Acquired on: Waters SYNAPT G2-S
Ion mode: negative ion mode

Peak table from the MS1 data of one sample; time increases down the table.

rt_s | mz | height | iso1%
238 | 347.136 | 1.7e3 | -
238 | 191.074 | 9.2e2 | -
238 | 248.991 | 3.4e2 | -
238 | 637.146 | 3.2e2 | -
239 | 505.100 | 4.2e3 | 27
239 | 282.135 | 2.4e3 | -
239 | 591.175 | 2.2e3 | 47
239 | 559.042 | 1.7e3 | 16
239 | 387.131 | 1.5e3 | -
239 | 411.079 | 1.3e3 | 19
239 | 603.069 | 1.3e3 | 19
239 | 285.041 | 1.1e3 | -
239 | 199.097 | 8.2e2 | -
239 | 536.181 | 5.7e2 | -
239 | 689.141 | 5.5e2 | -
239 | 329.068 | 4.8e2 | -
239 | 625.050 | 4.2e2 | -
240 | 418.210 | 3.6e3 | -
240 | 547.148 | 9.5e2 | -
240 | 349.188 | 8.1e2 | -
240 | 581.023 | 7.6e2 | -
240 | 315.193 | 6.9e2 | -
240 | 483.057 | 6.5e2 | -
240 | 504.124 | 5.8e2 | -
240 | 294.138 | 5.2e2 | -
240 | 247.155 | 5.1e2 | -
240 | 468.953 | 3.5e2 | -
241 | 256.156 | 3.0e3 | -
241 | 475.089 | 1.6e3 | 25
241 | 347.171 | 1.1e3 | -
241 | 180.912 | 7.4e2 | -
241 | 446.204 | 6.8e2 | -
241 | 270.135 | 6.1e2 | -
241 | 475.161 | 3.9e2 | -
241 | 272.151 | 3.9e2 | -
241 | 573.057 | 3.5e2 | -
241 | 431.101 | 3.3e2 | -
242 | 185.118 | 2.4e3 | 8
242 | 361.188 | 2.0e3 | -
242 | 593.189 | 9.1e2 | -
242 | 359.171 | 8.3e2 | -
242 | 316.121 | 5.7e2 | -
242 | 285.171 | 5.2e2 | -
242 | 240.124 | 4.1e2 | -
242 | 637.138 | 3.4e2 | -
242 | 215.129 | 3.3e2 | -
244 | 465.199 | 4.0e3 | -
244 | 167.071 | 3.7e3 | -
244 | 276.088 | 1.4e3 | -
244 | 271.051 | 1.3e3 | -
244 | 447.132 | 7.8e2 | -
244 | 287.186 | 7.7e2 | -
244 | 351.019 | 6.8e2 | -
244 | 255.161 | 5.2e2 | -
244 | 563.167 | 5.1e2 | -
244 | 306.140 | 4.8e2 | -
244 | 336.858 | 4.5e2 | -
244 | 260.873 | 4.5e2 | -
244 | 266.141 | 3.6e2 | -
244 | 411.130 | 3.6e2 | -
244 | 353.034 | 3.4e2 | -
245 | 169.087 | 5.5e3 | 11
245 | 170.082 | 4.1e3 | -
245 | 307.047 | 4.1e3 | -
245 | 109.029 | 3.8e3 | -
245 | 323.013 | 3.4e3 | 17
245 | 135.009 | 2.7e3 | 11
245 | 225.054 | 1.8e3 | -
245 | 143.108 | 1.5e3 | -
245 | 413.151 | 1.5e3 | -
245 | 218.086 | 1.3e3 | -
245 | 329.030 | 1.3e3 | -
245 | 337.978 | 1.0e3 | -
245 | 577.159 | 8.6e2 | -
245 | 420.980 | 8.5e2 | -
245 | 428.114 | 8.1e2 | -
245 | 435.134 | 7.6e2 | -
245 | 501.259 | 7.6e2 | -
245 | 427.198 | 6.5e2 | -
245 | 271.156 | 6.0e2 | 22
245 | 397.185 | 4.6e2 | -
245 | 359.082 | 4.6e2 | -
245 | 287.022 | 4.2e2 | -
245 | 241.051 | 4.1e2 | -
245 | 431.198 | 3.5e2 | -
245 | 343.140 | 3.2e2 | -
245 | 317.198 | 3.2e2 | -
246 | 195.114 | 4.8e3 | -
246 | 321.157 | 2.6e3 | 13
246 | 123.081 | 1.6e3 | -
246 | 461.110 | 1.2e3 | 34
246 | 344.997 | 9.1e2 | -
246 | 319.140 | 9.0e2 | 15
246 | 333.159 | 3.7e2 | -
247 | 203.129 | 4.8e3 | 14
247 | 242.140 | 2.6e3 | -
247 | 401.183 | 1.7e3 | 29
247 | 357.075 | 1.5e3 | -
247 | 425.185 | 7.9e2 | -
247 | 403.198 | 6.4e2 | -
247 | 271.155 | 6.3e2 | 21
247 | 207.012 | 6.0e2 | -
247 | 507.151 | 5.0e2 | -
247 | 442.962 | 4.9e2 | -
247 | 123.117 | 4.9e2 | -
247 | 360.969 | 4.1e2 | -
247 | 241.108 | 3.7e2 | -
248 | 311.115 | 1.5e3 | -
248 | 347.136 | 1.2e3 | -
248 | 583.136 | 1.1e3 | -
248 | 417.213 | 7.6e2 | -
248 | 605.118 | 7.2e2 | -
248 | 404.176 | 4.3e2 | -
248 | 259.155 | 3.7e2 | -
249 | 399.166 | 1.2e3 | -
249 | 429.213 | 6.8e2 | -
249 | 411.080 | 5.2e2 | -
249 | 392.082 | 3.4e2 | -
249 | 431.189 | 3.2e2 | -
250 | 184.098 | 1.8e3 | -
250 | 418.211 | 1.5e3 | 28
250 | 449.110 | 9.1e2 | 38
250 | 193.035 | 6.8e2 | -
250 | 186.114 | 6.3e2 | -
250 | 399.170 | 6.0e2 | -
250 | 299.057 | 4.0e2 | -
251 | 196.098 | 1.4e3 | -
251 | 491.085 | 1.3e3 | -
251 | 375.167 | 1.1e3 | -
251 | 383.172 | 9.5e2 | 30
251 | 155.024 | 4.5e2 | -
251 | 390.152 | 3.9e2 | -
252 | 263.130 | 2.2e3 | -
252 | 266.104 | 2.2e3 | -
252 | 270.135 | 1.7e3 | -
252 | 199.098 | 9.5e2 | -
252 | 239.129 | 9.2e2 | -
252 | 219.139 | 8.0e2 | -
252 | 281.103 | 5.5e2 | -
252 | 463.125 | 3.2e2 | -
253 | 489.142 | 4.0e3 | 28
253 | 260.990 | 2.0e3 | -
253 | 268.119 | 1.2e3 | -
253 | 587.111 | 9.7e2 | 40
253 | 139.076 | 9.6e2 | -
253 | 289.131 | 7.4e2 | -
253 | 325.094 | 5.6e2 | -
253 | 507.118 | 5.0e2 | -
253 | 262.986 | 3.5e2 | -
253 | 376.142 | 3.3e2 | -
255 | 214.109 | 4.5e3 | 12
255 | 334.058 | 2.6e3 | 8
255 | 377.183 | 1.4e3 | -
255 | 477.106 | 1.3e3 | 24
255 | 379.014 | 7.8e2 | -
255 | 228.125 | 7.7e2 | -
255 | 129.092 | 6.8e2 | -
255 | 201.114 | 5.6e2 | -
255 | 637.141 | 3.8e2 | -
255 | 280.066 | 3.6e2 | -
255 | 429.178 | 3.4e2 | -
256 | 361.187 | 5.0e3 | 22
256 | 173.082 | 1.7e3 | -
256 | 251.129 | 1.4e3 | -
256 | 371.172 | 9.9e2 | -
256 | 249.077 | 6.0e2 | -
256 | 405.178 | 5.7e2 | -
256 | 522.241 | 4.4e2 | -
256 | 332.118 | 4.4e2 | -
256 | 334.134 | 3.3e2 | -
257 | 137.024 | 1.6e3 | -
257 | 180.912 | 1.0e3 | -
257 | 428.195 | 8.2e2 | -
257 | 314.033 | 3.4e2 | -
257 | 319.136 | 3.4e2 | -
258 | 194.082 | 3.4e3 | -
258 | 359.172 | 3.0e3 | 23
258 | 175.025 | 1.7e3 | -
258 | 184.098 | 1.6e3 | -
258 | 243.124 | 1.3e3 | -
258 | 509.095 | 1.3e3 | 20
258 | 278.104 | 1.0e3 | -
258 | 411.128 | 1.0e3 | -
258 | 487.114 | 9.2e2 | -
258 | 427.203 | 6.3e2 | -
258 | 254.105 | 5.2e2 | -
258 | 213.113 | 4.6e2 | -
258 | 391.199 | 4.6e2 | -
258 | 381.155 | 3.3e2 | -
259 | 615.069 | 4.3e3 | 23
259 | 347.172 | 2.0e3 | -
259 | 268.156 | 1.3e3 | -
259 | 311.057 | 1.1e3 | -
259 | 903.296 | 1.1e3 | -
259 | 268.038 | 8.1e2 | -
259 | 239.091 | 6.0e2 | -
259 | 593.061 | 5.6e2 | -
259 | 461.074 | 5.4e2 | -
259 | 127.113 | 5.2e2 | -
259 | 399.167 | 4.3e2 | -
260 | 254.140 | 5.3e3 | 20
260 | 771.383 | 3.1e3 | -
260 | 361.151 | 3.1e3 | -
260 | 483.155 | 1.9e3 | 28
260 | 453.176 | 1.7e3 | 29
260 | 373.150 | 1.0e3 | 20
260 | 273.985 | 7.5e2 | -
260 | 521.112 | 6.7e2 | -
260 | 619.071 | 5.2e2 | -
260 | 485.113 | 4.2e2 | -
260 | 289.166 | 4.2e2 | -
260 | 116.928 | 4.1e2 | -
260 | 559.041 | 3.2e2 | -
261 | 153.092 | 1.7e3 | -
261 | 234.974 | 1.2e3 | -
261 | 215.128 | 7.6e2 | -
261 | 374.089 | 6.2e2 | -
261 | 443.196 | 5.9e2 | -
261 | 431.193 | 5.2e2 | -
261 | 230.084 | 3.7e2 | -
261 | 197.083 | 3.5e2 | -
262 | 387.166 | 9.5e2 | -
262 | 399.131 | 4.5e2 | -
262 | 219.064 | 4.4e2 | -
262 | 443.190 | 4.3e2 | -
263 | 175.025 | 1.9e3 | -
263 | 522.204 | 1.9e3 | 29
263 | 465.070 | 1.8e3 | 23
263 | 113.024 | 1.8e3 | -
263 | 277.129 | 1.8e3 | -
263 | 193.035 | 5.5e2 | -
263 | 450.793 | 3.1e2 | -
264 | 216.909 | 3.2e3 | -
264 | 284.151 | 1.6e3 | -
264 | 385.151 | 1.4e3 | -
264 | 199.097 | 1.0e3 | -
264 | 155.107 | 8.1e2 | -
264 | 347.135 | 8.0e2 | -
264 | 390.085 | 7.9e2 | -
264 | 292.117 | 7.2e2 | -
264 | 309.064 | 5.9e2 | -
264 | 407.194 | 5.5e2 | -
264 | 218.905 | 4.8e2 | -
264 | 333.731 | 3.9e2 | -
266 | 321.156 | 2.8e3 | -
266 | 485.168 | 9.9e2 | -
266 | 271.191 | 8.4e2 | -
266 | 327.109 | 6.7e2 | -
266 | 245.139 | 6.0e2 | -
266 | 256.119 | 4.3e2 | -
266 | 186.113 | 3.9e2 | -
266 | 374.129 | 3.2e2 | -
267 | 373.188 | 4.2e3 | 19
267 | 449.110 | 1.6e3 | -
267 | 529.137 | 9.6e2 | -
267 | 345.156 | 8.4e2 | -
267 | 265.144 | 6.7e2 | -
267 | 333.737 | 6.6e2 | -
267 | 236.093 | 6.4e2 | -
267 | 409.209 | 4.1e2 | -
267 | 395.174 | 4.1e2 | -
268 | 435.224 | 1.6e3 | 26
268 | 515.146 | 5.8e2 | -
268 | 333.640 | 4.4e2 | -
268 | 261.113 | 4.2e2 | -
268 | 278.880 | 4.0e2 | -
268 | 270.829 | 3.4e2 | -
269 | 203.129 | 3.1e3 | -
269 | 285.171 | 1.8e3 | -
269 | 254.103 | 1.8e3 | -
269 | 230.139 | 1.4e3 | -
269 | 256.155 | 9.1e2 | -
269 | 579.262 | 8.4e2 | -
269 | 231.124 | 6.0e2 | -
269 | 333.675 | 5.0e2 | -
269 | 559.115 | 4.9e2 | -
269 | 461.204 | 4.4e2 | -
269 | 174.956 | 4.2e2 | -
269 | 656.298 | 4.2e2 | -
269 | 332.982 | 3.8e2 | -
269 | 323.080 | 3.6e2 | -
269 | 633.294 | 3.4e2 | -
270 | 185.118 | 1.4e3 | -
270 | 283.119 | 9.6e2 | -
270 | 194.046 | 8.8e2 | -
270 | 425.148 | 6.4e2 | -
270 | 241.144 | 6.1e2 | -
270 | 361.187 | 6.0e2 | -
270 | 252.124 | 3.6e2 | -
270 | 253.448 | 3.2e2 | -
271 | 453.961 | 8.3e2 | -
271 | 389.147 | 7.6e2 | -
271 | 299.186 | 3.5e2 | -
271 | 333.800 | 3.2e2 | -
272 | 269.140 | 4.5e3 | 20
272 | 380.176 | 1.5e3 | 21
272 | 273.170 | 1.4e3 | 14
272 | 237.124 | 7.7e2 | -
272 | 333.709 | 4.8e2 | -
272 | 704.980 | 4.7e2 | -
272 | 301.148 | 4.2e2 | -
272 | 333.310 | 3.9e2 | -
272 | 253.573 | 3.7e2 | -
272 | 333.190 | 3.6e2 | 86
272 | 333.372 | 3.4e2 | -
273 | 689.006 | 3.6e3 | 34
273 | 447.130 | 2.9e3 | 17
273 | 336.143 | 2.4e3 | -
273 | 473.073 | 2.3e3 | 37
273 | 380.174 | 1.4e3 | 22
273 | 297.041 | 1.1e3 | -
273 | 243.124 | 1.0e3 | -
273 | 502.038 | 9.6e2 | -
273 | 373.151 | 9.3e2 | -
273 | 398.115 | 7.1e2 | -
273 | 572.906 | 6.5e2 | -
273 | 196.052 | 6.4e2 | -
273 | 206.154 | 6.2e2 | -
273 | 429.215 | 6.2e2 | -
273 | 253.525 | 4.1e2 | -
273 | 333.592 | 4.0e2 | -
273 | 333.560 | 3.7e2 | -
273 | 253.491 | 3.5e2 | -
273 | 333.411 | 3.4e2 | -
273 | 292.005 | 3.3e2 | -
273 | 333.161 | 3.3e2 | -
274 | 452.958 | 4.8e3 | -
274 | 624.155 | 3.4e3 | 33
274 | 223.040 | 2.2e3 | -
274 | 209.061 | 2.0e3 | -
274 | 198.114 | 2.0e3 | -
274 | 387.167 | 1.6e3 | 28
274 | 508.056 | 1.0e3 | -
274 | 155.107 | 8.5e2 | -
274 | 368.081 | 8.4e2 | -
274 | 509.228 | 6.8e2 | -
274 | 333.387 | 3.6e2 | -
274 | 333.548 | 3.5e2 | -
274 | 253.358 | 3.4e2 | -
274 | 524.023 | 3.3e2 | -
274 | 450.073 | 3.2e2 | -
275 | 224.048 | 3.0e3 | -
275 | 477.259 | 2.3e3 | -
275 | 225.055 | 2.0e3 | 14
275 | 336.028 | 1.2e3 | -
275 | 403.161 | 1.1e3 | -
275 | 551.273 | 9.6e2 | -
275 | 431.194 | 7.5e2 | -
275 | 433.115 | 7.1e2 | 39
275 | 171.102 | 6.6e2 | -
275 | 454.957 | 6.4e2 | -
275 | 337.009 | 6.0e2 | -
275 | 468.932 | 5.4e2 | -
275 | 566.896 | 5.1e2 | -
275 | 378.158 | 4.2e2 | -
275 | 333.401 | 3.7e2 | -
275 | 197.056 | 3.5e2 | -
275 | 333.553 | 3.3e2 | -
277 | 142.124 | 3.6e3 | -
277 | 505.100 | 3.1e3 | 26
277 | 383.172 | 2.3e3 | -
277 | 195.045 | 1.9e3 | -
277 | 329.068 | 1.6e3 | -
277 | 839.117 | 9.7e2 | 47
277 | 333.658 | 7.6e2 | -
277 | 345.157 | 7.5e2 | -
277 | 319.140 | 7.4e2 | -
277 | 252.043 | 7.3e2 | -
277 | 336.995 | 6.9e2 | -
277 | 286.039 | 6.3e2 | -
277 | 333.725 | 6.1e2 | -
277 | 333.684 | 5.7e2 | -
277 | 197.061 | 5.6e2 | -
277 | 267.124 | 4.7e2 | -
278 | 542.112 | 3.5e3 | -
278 | 435.225 | 2.1e3 | -
278 | 255.067 | 1.8e3 | 29
278 | 509.150 | 1.3e3 | 29
278 | 254.101 | 8.9e2 | -
278 | 316.072 | 8.2e2 | -
278 | 419.996 | 7.1e2 | -
278 | 368.035 | 5.6e2 | -
278 | 457.190 | 5.2e2 | -
278 | 333.626 | 4.8e2 | -
278 | 253.501 | 4.7e2 | -
278 | 333.747 | 4.2e2 | -
278 | 333.611 | 3.9e2 | -
278 | 333.351 | 3.3e2 | -
279 | 395.165 | 1.7e3 | -
279 | 261.099 | 9.4e2 | -
279 | 295.131 | 5.5e2 | -
279 | 393.159 | 5.1e2 | -
279 | 333.700 | 4.8e2 | -
279 | 333.601 | 4.5e2 | -
279 | 293.000 | 4.1e2 | -
279 | 210.064 | 3.3e2 | -
280 | 285.171 | 1.7e3 | -
280 | 515.088 | 6.4e2 | -
280 | 374.090 | 6.1e2 | -
280 | 359.172 | 5.4e2 | -
